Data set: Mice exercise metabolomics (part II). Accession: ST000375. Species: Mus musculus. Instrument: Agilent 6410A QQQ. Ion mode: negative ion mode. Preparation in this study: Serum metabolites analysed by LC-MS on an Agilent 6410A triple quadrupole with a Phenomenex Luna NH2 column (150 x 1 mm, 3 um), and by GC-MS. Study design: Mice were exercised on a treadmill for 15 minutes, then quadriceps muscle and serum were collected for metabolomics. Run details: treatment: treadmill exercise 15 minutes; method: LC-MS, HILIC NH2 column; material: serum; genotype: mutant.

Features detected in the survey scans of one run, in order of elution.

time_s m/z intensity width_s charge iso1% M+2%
640 176.985 3.1e3 56 - - -
641 252.067 8.2e2 20 - - -
642 193.055 1.6e3 56 - - -
642 359.041 8.5e2 9 - - -
643 149.047 1.3e3 11 - - -
644 94.926 2.5e3 40 - - -
644 185.023 2.5e3 11 - - -
644 181.020 1.8e3 21 - - -
644 118.971 1.0e3 22 - - -
644 417.070 8.9e2 17 - - -
644 325.022 8.0e2 18 - - -
645 210.931 8.0e2 10 - - -
646 198.892 1.8e3 31 - - -
646 152.939 1.6e3 40 - - -
646 116.036 8.8e2 11 - - -
647 122.969 1.4e3 37 - - -
647 280.984 8.4e2 54 - - -
648 246.899 1.1e3 32 - - -
648 130.994 1.0e3 31 - - -
648 180.929 9.2e2 21 - - -
648 132.922 9.2e2 34 - - -
648 198.965 8.5e2 12 - - -
648 286.910 8.5e2 26 - - -
649 116.970 2.6e3 67 - - -
649 725.487 1.1e3 6 - - -
649 240.883 8.3e2 17 - - -
649 99.008 8.2e2 12 - - -
649 199.169 8.0e2 17 - - -
650 256.853 1.7e3 29 - - -
650 200.891 1.5e3 24 - - -
650 188.940 1.4e3 28 - - -
650 268.802 1.2e3 28 - - -
650 250.836 1.0e3 29 - - -
650 329.092 7.9e2 31 - - -
651 469.102 2.0e3 18 1 21 -
651 150.887 1.8e3 28 - - -
651 208.937 1.6e3 30 - - -
651 270.801 8.6e2 6 - - -
651 233.048 7.8e2 9 - - -
652 258.849 1.8e3 29 - - -
